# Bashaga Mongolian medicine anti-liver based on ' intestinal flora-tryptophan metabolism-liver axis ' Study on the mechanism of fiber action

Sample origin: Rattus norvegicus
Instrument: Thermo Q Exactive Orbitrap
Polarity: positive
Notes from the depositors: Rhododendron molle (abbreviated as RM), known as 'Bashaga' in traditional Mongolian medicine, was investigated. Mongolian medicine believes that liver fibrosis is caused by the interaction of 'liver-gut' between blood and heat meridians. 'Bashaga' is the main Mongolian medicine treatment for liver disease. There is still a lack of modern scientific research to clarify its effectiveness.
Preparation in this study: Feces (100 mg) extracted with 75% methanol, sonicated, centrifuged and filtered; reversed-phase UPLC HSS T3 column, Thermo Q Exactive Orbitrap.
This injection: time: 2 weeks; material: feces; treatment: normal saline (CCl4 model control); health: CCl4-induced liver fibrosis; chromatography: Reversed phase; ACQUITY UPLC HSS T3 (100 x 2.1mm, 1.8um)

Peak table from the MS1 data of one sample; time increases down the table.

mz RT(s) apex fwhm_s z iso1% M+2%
133.101 602 1.2e6 9 - - -
157.123 602 1.2e6 9 - - -
179.180 602 1.2e6 9 - - -
464.290 602 1.1e6 11 - - -
197.154 602 1.1e6 9 - - -
284.911 602 1.1e6 62 - - -
139.112 602 9.7e5 9 - - -
221.227 602 9.4e5 9 - - -
253.216 602 9.1e5 11 - - -
151.112 602 9.0e5 11 - - -
121.102 602 8.1e5 9 - - -
109.102 602 8.0e5 24 - - -
183.138 602 7.9e5 9 - - -
221.190 602 7.6e5 9 - - -
143.107 602 7.0e5 11 - - -
165.164 602 6.8e5 9 - - -
454.202 602 6.7e5 9 - - -
110.522 602 6.7e5 11 - - -
137.096 602 6.3e5 9 - - -
425.305 602 5.9e5 9 - - -
342.301 602 5.6e5 13 - - -
219.211 602 5.3e5 15 - - -
111.117 602 5.2e5 11 - - -
125.096 602 4.9e5 9 - - -
129.091 602 4.7e5 13 - - -
169.123 602 4.4e5 13 - - -
151.148 602 4.2e5 11 - - -
125.133 602 4.2e5 13 - - -
151.075 602 3.8e5 13 - - -
282.279 602 2.8e5 32 - - -
294.279 604 2.0e6 13 - - -
350.290 604 1.6e6 9 - - -
355.246 604 1.6e6 11 - - -
333.264 604 6.1e5 9 - - -
286.907 604 4.4e5 30 - - -
453.335 604 4.3e5 15 - - -
203.180 604 4.3e5 6 - - -
891.521 604 3.9e5 24 1 28 -
389.249 604 2.6e5 13 - - -
600.431 604 2.1e5 13 - - -
330.300 604 1.8e5 21 - - -
446.264 606 2.1e6 28 2 58 -
409.347 606 1.7e6 9 - - -
380.316 606 1.6e6 9 - - -
427.357 606 1.5e6 9 - - -
490.309 606 5.1e5 41 - - -
200.253 606 2.8e5 26 - - -
526.431 606 1.8e5 13 - - -
200.208 606 1.7e5 21 - - -
109.522 608 1.2e6 32 - - -
200.228 608 1.2e6 41 - - -
451.318 608 9.9e5 9 1 26 -
429.337 608 8.2e5 13 - - -
407.331 608 7.9e5 9 - - -
485.324 608 5.8e5 6 - - -
203.971 608 4.7e5 58 - - -
471.345 608 4.3e5 13 - - -
441.330 608 4.2e5 30 - - -
485.357 608 3.2e5 15 - - -
113.519 608 3.2e5 30 - - -
445.368 608 2.9e5 17 - - -
716.442 608 2.7e5 45 - - -
670.365 608 2.7e5 34 - - -
129.147 608 2.4e5 26 - - -
200.256 608 1.9e5 17 - - -
482.405 608 1.8e5 21 - - -
425.342 611 1.9e6 9 1 35 -
385.167 611 1.6e6 6 - - -
443.352 611 1.2e6 9 1 38 -
470.336 611 5.6e5 11 - - -
108.518 611 5.3e5 21 - - -
431.352 611 3.9e5 15 - - -
417.207 611 3.2e5 9 - - -
111.024 611 2.3e5 32 - - -
208.015 611 2.1e5 13 - - -
429.373 613 1.7e6 17 1 33 -
140.991 613 1.4e6 66 - - -
158.986 613 1.4e6 49 - - -
417.300 613 1.3e6 9 - - -
397.347 613 1.2e6 9 - - -
303.232 613 4.8e5 9 - - -
133.033 613 3.9e5 11 - - -
283.263 613 3.9e5 13 - - -
572.395 613 3.5e5 9 - - -
345.706 613 3.2e5 11 - - -
612.323 613 2.4e5 11 - - -
109.516 613 2.3e5 17 - - -
166.098 613 2.0e5 24 - - -
393.300 615 2.3e6 9 - - -
469.329 615 1.1e6 9 - - -
165.991 615 6.3e5 45 - - -
142.984 615 5.7e5 34 - - -
142.991 615 4.0e5 45 - - -
613.851 615 2.9e5 17 - - -
688.551 615 2.4e5 11 - - -
413.376 615 2.2e5 9 - - -
605.314 615 2.1e5 32 - - -
417.337 615 2.0e5 11 - - -
690.403 615 1.9e5 30 - - -
378.335 617 7.6e5 11 - - -
415.321 617 6.3e5 11 - - -
354.300 617 3.4e5 11 - - -
126.066 617 1.9e5 21 - - -
200.269 617 1.6e5 21 - - -
120.026 619 1.8e6 66 - - -
331.284 619 1.1e6 6 - - -
112.518 619 9.6e5 34 - - -
463.282 619 8.6e5 13 - - -
191.107 619 5.5e5 15 - - -
185.008 619 4.8e5 47 - - -
352.321 619 3.9e5 15 - - -
117.960 619 3.5e5 32 - - -
198.017 619 3.5e5 51 - - -
116.144 619 2.0e5 11 - - -
177.128 621 1.9e6 6 - - -
111.519 621 1.7e6 34 - - -
127.039 621 1.7e6 9 - - -
100.511 621 1.6e6 34 - - -
145.050 621 1.6e6 9 - - -
573.334 621 1.5e6 6 - - -
723.388 621 1.4e6 9 1 33 -
306.279 621 1.3e6 11 - - -
549.394 621 1.1e6 9 - - -
365.321 621 1.0e6 9 - - -
133.530 621 9.3e5 30 - - -
175.148 621 9.3e5 9 - - -
114.017 621 8.4e5 34 - - -
399.326 621 7.2e5 9 - - -
177.164 621 6.9e5 17 - - -
203.180 621 6.7e5 13 - - -
261.222 621 6.7e5 9 - - -
133.033 621 6.3e5 30 - - -
153.994 621 5.9e5 60 - - -
395.368 621 5.1e5 24 - - -
100.957 621 5.0e5 32 - - -
191.180 621 4.7e5 6 - - -
215.179 621 4.4e5 13 - - -
155.994 621 4.4e5 49 - - -
147.117 621 4.4e5 17 - - -
425.305 621 3.9e5 11 - - -
404.316 621 3.1e5 13 - - -
195.994 621 3.0e5 17 - - -
257.226 621 2.9e5 19 - - -
160.984 621 2.8e5 26 - - -
101.509 621 2.5e5 28 - - -
211.011 621 2.4e5 60 - - -
120.528 621 2.3e5 17 - - -
113.964 623 2.4e6 60 - - -
475.286 623 1.9e6 28 2 57 -
200.228 623 1.7e6 26 - - -
112.520 623 1.6e6 45 - - -
314.305 623 1.1e6 9 - - -
540.535 623 6.8e5 13 1 47 -
781.528 623 3.0e5 38 - - -
571.381 623 2.9e5 13 - - -
109.524 623 1.5e5 11 - - -
553.256 626 2.1e6 6 - - -
531.274 626 1.9e6 6 - - -
425.342 626 1.6e6 11 - - -
132.035 626 1.3e6 34 - - -
391.321 626 1.2e6 9 - - -
363.163 626 1.1e6 11 - - -
121.024 626 8.0e5 32 - - -
403.748 626 4.7e5 41 - - -
166.991 626 2.9e5 41 - - -
635.484 626 2.8e5 19 - - -
326.378 626 2.6e5 30 - - -
443.352 628 2.0e6 9 - - -
381.204 628 1.4e6 6 - - -
481.293 628 1.2e6 9 - - -
140.996 628 1.1e6 83 - - -
439.319 628 1.0e6 21 - - -
145.981 628 5.6e5 45 - - -
387.362 628 5.4e5 28 - - -
381.316 628 4.7e5 15 - - -
485.324 628 4.4e5 21 - - -
143.959 628 3.8e5 45 - - -
100.014 628 3.1e5 36 - - -
354.932 628 2.9e5 24 - - -
144.138 628 2.0e5 19 - - -
495.345 630 1.8e6 11 - - -
189.164 630 1.4e6 9 - - -
196.017 630 1.1e6 56 - - -
473.363 630 9.9e5 6 - - -
115.965 630 8.8e5 51 - - -
587.425 630 7.5e5 13 - - -
152.995 630 7.1e5 60 - - -
523.372 630 7.0e5 11 - - -
308.295 630 6.7e5 9 - - -
369.352 630 6.7e5 26 - - -
111.016 630 3.6e5 36 - - -
503.836 630 3.5e5 11 - - -
519.330 630 2.7e5 28 - - -
565.410 632 1.5e6 6 - - -
501.358 632 7.4e5 15 - - -
269.227 632 6.2e5 6 - - -
193.159 632 4.2e5 13 - - -
316.183 632 4.0e5 38 - - -
525.850 632 2.8e5 15 - - -
184.014 632 2.5e5 36 - - -
